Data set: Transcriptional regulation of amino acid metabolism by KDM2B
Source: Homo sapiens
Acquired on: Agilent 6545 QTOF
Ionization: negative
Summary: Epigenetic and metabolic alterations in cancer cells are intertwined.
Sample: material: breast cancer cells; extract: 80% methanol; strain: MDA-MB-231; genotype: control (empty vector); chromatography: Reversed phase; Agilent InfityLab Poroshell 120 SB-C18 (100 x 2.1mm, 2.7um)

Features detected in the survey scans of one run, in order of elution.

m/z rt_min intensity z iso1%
227.1283 13.40 4.0e4 - -
251.9685 13.41 4.0e4 - -
520.0301 13.42 4.8e4 - -
374.9895 13.43 1.5e5 - -
322.9932 13.44 1.4e5 - -
325.1477 13.44 1.3e5 1 21
338.9887 13.44 9.6e4 - -
461.0047 13.44 9.3e4 1 18
332.9984 13.44 8.9e4 - -
283.1916 13.44 4.6e4 - -
162.0422 13.44 3.8e4 - -
163.0387 13.46 5.9e4 - -
192.9281 13.47 1.2e5 - -
392.9981 13.47 8.3e4 1 16
256.9855 13.47 3.6e4 - -
481.0307 13.48 1.2e5 - -
413.0048 13.48 1.0e5 - -
299.0123 13.48 5.2e4 - -
286.9961 13.48 4.2e4 - -
474.0085 13.48 3.7e4 - -
355.0195 13.49 1.8e5 - -
467.0147 13.49 1.5e5 - -
452.9987 13.49 1.1e5 - -
367.0011 13.49 8.4e4 - -
525.0550 13.49 7.6e4 - -
607.0235 13.49 5.7e4 - -
615.0093 13.49 4.3e4 - -
287.1505 13.49 4.0e4 - -
396.9918 13.50 1.2e5 - -
195.1381 13.50 4.1e4 - -
239.1283 13.51 3.3e5 1 16
475.0210 13.51 1.1e5 - -
213.1490 13.51 6.4e4 - -
267.0102 13.52 3.9e4 - -
324.9900 13.53 7.3e4 - -
273.1710 13.54 5.6e4 - -
334.9940 13.55 1.1e5 - -
313.1483 13.56 8.0e4 - -
559.0407 13.56 7.4e4 - -
599.0360 13.56 4.9e4 - -
615.0485 13.56 4.9e4 - -
310.9943 13.56 3.7e4 - -
399.0071 13.57 1.1e5 - -
453.0170 13.57 1.1e5 - -
317.1967 13.57 4.1e4 - -
337.0094 13.57 9.8e4 - -
425.0051 13.57 9.4e4 - -
395.0136 13.57 8.7e4 - -
136.9085 13.57 7.3e4 - -
253.1446 13.57 4.0e4 - -
243.1598 13.59 1.0e5 - -
259.1916 13.59 3.9e4 - -
485.1928 13.60 1.7e5 1 22
161.0444 13.60 4.7e4 - -
511.0400 13.61 1.2e5 - -
561.0364 13.61 1.2e5 - -
358.0380 13.61 3.8e4 - -
539.0345 13.62 7.1e4 - -
132.8665 13.62 4.0e4 - -
603.0088 13.62 3.7e4 - -
189.9308 13.63 7.0e4 - -
613.0102 13.63 6.3e4 - -
277.1811 13.63 5.2e4 - -
278.0572 13.63 4.1e4 - -
495.0078 13.64 8.9e4 - -
615.0098 13.64 4.8e4 - -
355.1763 13.65 1.4e5 1 22
215.1649 13.65 1.4e5 1 12
323.0139 13.65 1.3e5 - -
641.0452 13.65 5.1e4 - -
377.1585 13.65 4.2e4 - -
270.1715 13.66 7.9e4 - -
627.0272 13.66 7.0e4 1 18
573.0367 13.66 5.6e4 - -
581.0049 13.68 6.5e4 - -
509.0243 13.69 9.3e4 - -
575.0540 13.69 6.2e4 - -
286.9960 13.69 5.1e4 - -
506.0146 13.69 4.5e4 - -
603.0474 13.69 4.3e4 - -
339.0068 13.71 7.2e4 - -
559.0407 13.71 7.5e4 - -
237.1493 13.71 7.3e4 - -
244.1372 13.72 4.5e4 - -
452.9987 13.73 1.3e5 - -
394.9949 13.73 8.3e4 - -
361.0101 13.73 8.0e4 - -
337.0289 13.73 6.8e4 - -
201.0220 13.73 4.2e4 - -
605.0242 13.73 3.8e4 - -
332.9983 13.74 8.1e4 - -
525.0178 13.76 8.6e4 - -
407.0142 13.76 8.2e4 - -
645.0186 13.76 5.7e4 - -
591.0281 13.76 5.2e4 - -
307.1588 13.76 4.0e4 - -
375.0521 13.77 2.9e5 - -
331.0458 13.77 9.0e4 - -
337.0093 13.77 8.9e4 - -
495.0078 13.77 8.8e4 - -
355.0001 13.78 1.2e5 - -
329.0468 13.78 8.5e4 - -
238.0367 13.78 4.1e4 - -
575.0155 13.79 6.8e4 - -
447.0072 13.80 1.0e5 - -
488.9988 13.81 9.1e4 - -
295.0605 13.81 5.0e4 - -
267.1601 13.81 4.9e4 - -
323.0139 13.83 1.0e5 - -
380.9977 13.83 1.0e5 - -
316.9847 13.83 8.3e4 - -
565.0127 13.85 1.4e5 - -
485.0054 13.85 1.3e5 - -
392.9980 13.85 1.0e5 - -
283.1916 13.85 9.7e4 1 25
541.0303 13.85 8.4e4 - -
571.0409 13.85 6.6e4 1 21
591.0463 13.85 4.9e4 - -
313.1486 13.86 2.3e5 1 19
533.0416 13.86 1.6e5 - -
547.0207 13.86 1.5e5 - -
543.0469 13.86 1.1e5 - -
396.9917 13.86 8.5e4 1 16
607.0223 13.86 5.9e4 - -
603.0091 13.86 4.6e4 - -
461.0234 13.87 7.9e4 - -
187.0425 13.87 7.1e4 - -
162.9815 13.87 7.0e4 - -
313.0108 13.88 4.0e4 - -
551.0323 13.91 1.8e5 - -
327.1641 13.91 1.8e5 1 18
499.0204 13.91 1.3e5 - -
360.9909 13.91 1.1e5 - -
431.0136 13.91 9.4e4 - -
518.1788 13.91 9.2e4 1 25
406.9949 13.91 8.5e4 - -
394.9950 13.91 7.8e4 - -
337.0289 13.91 7.3e4 - -
677.0259 13.91 3.9e4 - -
375.0067 13.92 7.8e4 - -
575.0156 13.92 6.8e4 - -
599.0357 13.92 6.1e4 - -
160.9754 13.92 5.2e4 - -
607.0613 13.92 4.4e4 - -
603.0475 13.92 3.8e4 - -
301.2024 13.93 5.6e4 - -
187.1330 13.96 9.6e4 - -
429.0174 13.96 9.2e4 - -
244.9850 13.96 6.5e4 - -
139.0001 13.97 3.6e4 - -
162.0187 13.98 1.0e5 - -
336.1457 13.98 5.2e4 1 28
552.0368 13.98 3.8e4 - -
287.2233 13.99 1.4e5 1 19
322.9932 14.00 1.2e5 - -
493.0107 14.00 1.0e5 - -
567.0275 14.00 7.8e4 - -
257.1760 14.00 6.2e4 - -
591.0465 14.00 5.8e4 - -
631.0437 14.00 4.4e4 - -
314.9882 14.00 4.3e4 - -
490.9947 14.01 1.4e5 - -
451.0389 14.01 1.2e5 - -
513.0366 14.01 1.0e5 - -
350.0517 14.01 9.8e4 - -
329.0038 14.01 5.3e4 - -
348.0598 14.01 4.4e4 - -
691.0429 14.01 4.4e4 - -
565.0499 14.02 1.4e5 - -
355.0001 14.02 1.1e5 - -
479.0145 14.02 9.2e4 - -
463.0016 14.02 8.2e4 - -
381.0173 14.02 7.8e4 - -
163.0388 14.02 5.8e4 - -
283.1916 14.02 5.5e4 - -
659.0343 14.02 5.3e4 - -
312.9913 14.03 3.8e4 - -
623.0352 14.03 3.7e4 - -
299.1867 14.04 7.6e4 - -
607.0223 14.04 5.8e4 - -
269.1760 14.05 5.6e4 - -
382.9953 14.05 5.5e4 - -
537.0180 14.06 2.1e5 1 19
557.0247 14.06 8.5e4 - -
374.9889 14.06 8.5e4 - -
286.9968 14.06 4.4e4 - -
523.0011 14.07 1.7e5 - -
451.0026 14.07 1.1e5 - -
621.0384 14.07 5.8e4 - -
344.0646 14.07 3.6e4 - -
447.0074 14.08 1.0e5 - -
380.9973 14.08 7.9e4 - -
540.9919 14.08 6.9e4 - -
251.9686 14.10 3.7e4 - -
361.0101 14.11 6.7e4 - -
189.9308 14.11 6.4e4 - -
103.9187 14.11 4.4e4 - -
513.0355 14.12 8.6e4 1 24
521.0048 14.13 8.9e4 - -
419.0133 14.14 1.0e5 - -
